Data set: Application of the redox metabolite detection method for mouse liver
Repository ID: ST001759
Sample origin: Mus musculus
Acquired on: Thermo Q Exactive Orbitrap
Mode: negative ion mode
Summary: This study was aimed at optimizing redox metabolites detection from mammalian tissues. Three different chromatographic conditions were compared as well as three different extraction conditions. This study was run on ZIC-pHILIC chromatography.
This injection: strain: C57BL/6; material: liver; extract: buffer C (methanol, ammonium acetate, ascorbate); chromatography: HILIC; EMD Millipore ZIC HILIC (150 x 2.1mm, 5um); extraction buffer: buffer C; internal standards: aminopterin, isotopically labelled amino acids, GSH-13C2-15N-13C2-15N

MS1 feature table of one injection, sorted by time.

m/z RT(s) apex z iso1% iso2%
153.017 520 1.8e5 - - -
421.587 520 1.7e5 - - -
368.089 520 1.4e5 - - -
563.165 520 1.4e5 - - -
405.090 520 1.3e5 1 19 -
138.020 520 1.2e5 - - -
235.170 520 1.1e5 - - -
394.081 520 8.7e4 - - -
137.036 520 8.6e4 - - -
74.991 520 8.2e4 - - -
354.094 520 7.7e4 - - -
141.020 520 6.8e4 - - -
479.089 520 6.4e4 - - -
375.115 520 6.2e4 - - -
372.103 520 6.1e4 - - -
339.074 520 5.9e4 - - -
463.093 520 5.8e4 - - -
121.041 520 5.7e4 - - -
413.076 520 5.4e4 - - -
258.047 520 5.4e4 - - -
410.076 520 4.5e4 - - -
433.067 520 4.3e4 - - -
154.015 520 4.2e4 - - -
461.078 520 4.1e4 - - -
245.114 520 3.9e4 - - -
332.084 520 3.7e4 - - -
166.041 520 3.5e4 - - -
401.112 520 3.5e4 - - -
223.134 520 3.3e4 - - -
300.039 520 3.1e4 - - -
379.087 520 2.5e4 - - -
115.040 522 1.7e5 - - -
417.071 522 7.5e4 - - -
453.092 522 5.8e4 - - -
277.033 522 4.5e4 - - -
384.079 522 4.5e4 - - -
220.147 522 4.0e4 - - -
74.025 522 3.6e4 - - -
270.003 522 3.6e4 - - -
113.061 522 3.5e4 - - -
357.068 522 3.4e4 - - -
277.042 522 3.2e4 - - -
219.071 523 2.1e5 - - -
198.059 523 1.7e5 - - -
195.031 523 1.1e5 - - -
194.978 523 1.0e5 - - -
178.044 523 8.5e4 - - -
159.030 523 7.4e4 - - -
227.072 523 7.4e4 - - -
347.060 523 3.8e4 - - -
386.108 523 3.6e4 - - -
277.145 523 3.5e4 - - -
242.221 523 3.4e4 - - -
241.145 523 3.4e4 - - -
239.202 523 3.3e4 - - -
234.158 523 3.0e4 - - -
381.102 523 2.4e4 - - -
549.175 523 2.2e4 - - -
332.057 524 1.6e5 - - -
311.106 524 3.0e4 - - -
228.993 525 1.4e5 - - -
369.110 525 9.0e4 - - -
155.059 525 8.3e4 - - -
331.114 525 7.4e4 - - -
182.964 525 5.9e4 - - -
422.089 525 5.2e4 - - -
254.221 525 4.8e4 - - -
393.065 525 4.2e4 - - -
185.082 525 4.1e4 - - -
267.072 525 3.8e4 - - -
562.169 525 3.5e4 - - -
321.045 525 3.5e4 - - -
117.056 525 3.1e4 - - -
280.207 525 3.1e4 - - -
514.284 525 2.9e4 - - -
293.051 525 2.9e4 - - -
378.085 525 2.7e4 - - -
529.063 525 2.2e4 - - -
397.227 525 2.2e4 - - -
228.000 525 2.2e4 - - -
399.061 525 2.2e4 - - -
310.102 526 2.1e5 - - -
163.074 526 1.8e5 - - -
128.035 526 1.6e5 - - -
352.094 526 1.2e5 - - -
125.001 526 1.2e5 - - -
305.065 526 1.0e5 - - -
231.099 526 6.8e4 - - -
546.172 526 6.1e4 - - -
548.172 526 6.0e4 - - -
248.065 526 5.3e4 - - -
73.792 526 4.1e4 - - -
298.047 526 3.3e4 - - -
289.117 526 3.1e4 - - -
559.133 526 2.9e4 - - -
252.030 526 2.7e4 - - -
270.252 526 2.6e4 - - -
269.212 526 2.6e4 - - -
397.045 526 2.4e4 - - -
587.146 526 2.4e4 - - -
347.104 526 2.3e4 - - -
394.068 527 8.5e4 - - -
412.091 527 4.7e4 - - -
615.183 527 2.7e4 - - -
93.035 528 1.7e5 - - -
143.556 528 1.7e5 - - -
365.052 528 1.6e5 1 32 -
397.080 528 1.1e5 - - -
341.073 528 1.0e5 1 23 -
297.153 528 9.4e4 1 9 -
97.030 528 7.7e4 - - -
335.043 528 7.3e4 - - -
323.080 528 6.0e4 - - -
367.070 528 5.9e4 - - -
306.077 528 5.6e4 - - -
120.038 528 5.6e4 - - -
114.056 528 5.4e4 - - -
396.084 528 4.9e4 - - -
124.040 528 4.7e4 - - -
73.793 528 4.6e4 - - -
328.078 528 4.5e4 - - -
396.096 528 4.1e4 - - -
280.236 528 4.1e4 - - -
220.147 528 3.4e4 - - -
410.075 528 3.3e4 - - -
229.988 528 3.1e4 - - -
370.100 528 2.8e4 - - -
239.201 528 2.7e4 - - -
346.126 528 2.7e4 - - -
245.114 528 2.7e4 - - -
383.067 528 2.5e4 - - -
350.079 528 2.5e4 - - -
393.085 528 2.4e4 - - -
352.077 529 1.0e5 - - -
351.075 529 7.9e4 - - -
393.542 529 7.3e4 - - -
72.017 529 6.8e4 - - -
235.121 529 4.3e4 - - -
305.212 529 4.1e4 - - -
234.158 529 4.0e4 - - -
571.152 529 3.4e4 - - -
239.140 529 3.3e4 - - -
301.059 529 2.9e4 - - -
389.034 529 2.9e4 - - -
349.059 531 1.7e5 1 23 -
206.031 531 1.5e5 - - -
227.993 531 9.3e4 - - -
395.021 531 8.0e4 - - -
148.033 531 7.6e4 - - -
374.053 531 5.1e4 - - -
223.134 531 4.7e4 - - -
304.141 531 4.5e4 - - -
319.048 531 4.4e4 - - -
394.965 531 4.3e4 - - -
441.051 531 4.0e4 - - -
245.012 531 3.6e4 - - -
392.065 531 3.0e4 - - -
347.043 531 2.9e4 - - -
130.062 532 1.9e5 - - -
95.980 532 1.7e5 - - -
110.025 532 1.6e5 - - -
339.057 532 1.4e5 - - -
294.029 532 1.2e5 - - -
278.999 532 1.2e5 - - -
372.032 532 9.7e4 - - -
413.135 532 8.2e4 - - -
520.036 532 8.1e4 - - -
337.996 532 6.8e4 - - -
473.186 532 6.2e4 - - -
349.042 532 6.0e4 - - -
354.064 532 5.6e4 - - -
273.008 532 5.6e4 - - -
269.088 532 5.5e4 - - -
269.028 532 5.0e4 - - -
502.220 532 5.0e4 - - -
329.121 532 4.9e4 - - -
384.050 532 4.3e4 - - -
382.063 532 3.9e4 - - -
316.116 532 3.8e4 - - -
342.133 532 3.7e4 - - -
255.366 532 3.7e4 - - -
268.104 532 3.6e4 - - -
418.002 532 3.5e4 - - -
102.020 534 1.1e5 - - -
310.126 534 1.1e5 - - -
389.014 534 6.7e4 - - -
469.018 534 6.0e4 - - -
224.083 534 5.7e4 - - -
442.184 534 5.2e4 - - -
257.028 534 5.2e4 - - -
266.151 534 5.0e4 - - -
571.056 534 4.4e4 - - -
267.233 534 4.3e4 - - -
386.014 534 4.0e4 - - -
321.014 535 1.0e5 - - -
273.000 535 7.8e4 - - -
324.017 535 5.9e4 - - -
309.174 535 4.1e4 - - -
234.697 536 1.6e5 - - -
72.993 537 1.7e5 - - -
130.051 537 1.1e5 - - -
376.041 537 1.1e5 - - -
393.536 537 8.2e4 - - -
226.049 537 7.9e4 - - -
227.071 537 7.3e4 - - -
470.061 537 6.8e4 - - -
352.549 537 5.5e4 - - -
375.004 537 5.1e4 - - -
315.023 538 1.9e5 - - -
242.080 538 1.7e5 - - -
530.073 538 7.8e4 - - -
375.015 538 7.1e4 - - -
473.186 538 6.8e4 - - -
323.025 538 6.4e4 - - -
197.022 540 2.1e5 - - -
369.057 540 1.2e5 - - -
328.117 540 1.1e5 - - -
278.999 540 1.1e5 - - -
316.035 540 1.1e5 - - -
393.013 540 1.0e5 - - -
603.159 540 9.6e4 - - -
515.233 540 9.5e4 - - -
436.160 540 7.8e4 - - -
535.074 540 7.6e4 - - -
357.027 541 8.3e4 - - -
228.081 541 1.8e5 - - -
404.114 541 1.6e5 1 6 -
234.697 541 1.6e5 - - -
368.038 541 1.5e5 1 4 -
526.120 541 1.5e5 - - -
608.161 541 1.3e5 1 13 -
382.045 541 1.1e5 - - -
319.100 541 1.0e5 - - -
337.995 541 9.4e4 - - -
557.144 542 2.1e5 1 9 -
346.074 542 5.4e4 - - -
538.082 542 2.7e4 - - -
353.096 543 2.1e5 1 5 -
501.217 543 1.9e5 - - -
441.181 543 1.5e5 - - -
151.040 543 1.5e5 - - -
487.201 543 1.4e5 - - -
124.001 543 1.3e5 - - -
234.992 543 1.3e5 - - -
363.039 543 1.3e5 - - -
500.054 543 1.1e5 - - -
395.065 543 1.0e5 - - -
374.054 543 1.0e5 - - -
245.043 543 9.3e4 - - -
618.070 543 9.3e4 - - -
392.053 543 9.1e4 - - -
485.207 543 7.6e4 - - -
346.085 544 3.6e4 - - -
351.080 544 3.2e4 - - -
424.033 544 3.0e4 - - -
631.142 544 2.4e4 - - -
80.965 544 2.1e5 - - -
493.053 544 2.0e5 - - -
544.070 544 1.4e5 1 13 -
390.049 544 1.1e5 - - -
463.001 544 9.0e4 - - -
251.018 545 2.0e5 - - -
391.033 545 1.5e5 - - -
501.047 545 1.5e5 - - -
237.125 545 1.1e5 - - -
386.067 545 9.8e4 - - -
325.126 545 9.5e4 - - -
349.042 545 8.5e4 - - -
299.044 545 7.3e4 - - -
326.188 545 7.0e4 - - -
350.049 547 1.8e5 - - -
521.080 547 1.2e5 - - -
369.056 547 9.2e4 - - -
273.000 547 9.1e4 - - -
525.095 547 8.6e4 - - -
117.008 548 1.8e5 - - -
282.252 548 1.5e5 - - -
380.073 548 1.5e5 - - -
469.211 548 1.0e5 - - -
297.153 548 9.6e4 - - -
624.069 550 2.0e5 1 35 18
175.051 550 1.7e5 - - -
235.170 550 9.8e4 - - -
284.267 550 8.8e4 - - -
488.204 550 8.2e4 - - -
305.213 550 7.9e4 - - -
129.092 551 1.6e5 - - -
239.060 551 8.0e4 - - -
323.025 551 7.7e4 - - -
437.020 551 6.8e4 - - -
109.041 553 1.4e5 - - -
112.988 553 1.3e5 - - -
146.059 553 1.3e5 - - -
147.066 553 8.4e4 - - -
250.144 553 5.7e4 - - -
319.048 553 4.6e4 - - -
261.150 554 1.1e5 - - -
267.233 554 5.9e4 - - -
646.050 554 5.4e4 - - -
272.008 554 4.9e4 - - -
514.019 554 4.1e4 - - -
321.014 554 4.0e4 - - -
93.035 556 2.0e5 - - -
521.033 556 1.3e5 - - -
98.025 556 8.9e4 - - -
189.004 556 8.6e4 - - -
286.060 556 8.4e4 - - -
249.150 556 7.3e4 - - -
286.978 556 6.7e4 - - -
339.057 556 6.1e4 - - -
396.019 556 4.1e4 - - -
549.060 556 4.0e4 - - -
523.030 556 3.6e4 - - -
254.221 556 3.5e4 - - -
411.984 556 3.3e4 - - -
201.021 557 2.1e5 - - -
80.965 557 1.8e5 - - -
267.072 557 1.7e5 - - -
96.977 557 9.1e4 - - -
253.057 557 8.3e4 - - -
343.076 557 7.2e4 - - -
562.037 557 4.4e4 - - -
377.054 557 4.0e4 - - -
241.145 557 3.9e4 - - -
254.034 557 3.7e4 - - -
319.048 557 3.6e4 - - -
269.212 557 3.4e4 - - -
665.071 557 3.4e4 1 21 -
543.015 557 3.2e4 - - -
346.561 557 2.9e4 - - -
265.164 557 2.9e4 - - -
394.965 558 2.1e5 - - -
378.073 559 2.1e5 - - -
121.041 559 2.0e5 - - -
101.061 559 1.9e5 - - -
144.067 559 1.3e5 - - -
292.059 559 9.7e4 - - -
128.055 559 9.3e4 - - -
912.135 559 8.8e4 - - -
374.070 559 8.5e4 - - -
135.045 559 7.5e4 - - -
130.015 559 7.1e4 - - -
250.059 559 6.1e4 - - -
443.105 559 5.5e4 - - -
224.083 559 4.6e4 - - -
383.100 559 3.6e4 - - -
305.212 559 3.4e4 - - -
365.136 559 3.3e4 - - -
239.202 559 3.1e4 - - -
324.018 559 2.8e4 - - -
408.012 559 2.5e4 - - -
556.107 559 2.4e4 - - -
403.556 559 2.3e4 - - -
73.680 559 2.3e4 - - -
373.088 559 2.3e4 - - -
418.001 560 4.6e4 - - -
364.089 560 1.8e5 1 20 -
87.045 560 1.7e5 - - -
235.170 560 9.8e4 - - -
163.025 560 9.7e4 - - -
73.569 560 8.5e4 - - -
113.036 560 8.4e4 - - -
73.568 560 6.1e4 - - -
114.020 560 5.6e4 - - -
123.009 560 5.6e4 - - -
299.100 560 4.6e4 - - -
250.145 560 4.6e4 - - -
809.103 560 4.5e4 - - -
558.065 560 3.7e4 - - -
234.158 560 3.6e4 - - -
221.182 560 3.4e4 - - -
251.051 560 3.1e4 - - -
469.018 560 2.6e4 - - -
695.134 560 2.6e4 - - -
233.191 560 2.5e4 - - -
418.093 561 5.7e4 - - -
399.096 561 3.9e4 - - -
335.065 561 3.6e4 - - -
381.074 561 2.5e4 - - -
95.980 562 1.5e5 - - -
200.056 562 1.3e5 - - -
170.046 562 1.0e5 - - -
169.992 562 5.1e4 - - -
449.109 562 4.7e4 - - -
374.054 562 4.7e4 - - -
155.071 562 4.2e4 - - -
395.064 562 4.0e4 - - -
684.088 562 3.7e4 - - -
169.124 562 3.5e4 - - -
199.098 562 3.3e4 - - -
265.083 562 3.2e4 - - -
297.244 562 2.9e4 - - -
102.020 562 2.9e4 - - -
299.044 562 2.6e4 - - -
261.073 562 2.5e4 - - -
514.019 562 2.5e4 - - -
231.062 562 2.2e4 - - -
129.056 563 9.5e4 - - -
163.062 563 7.1e4 - - -
175.011 563 6.5e4 - - -
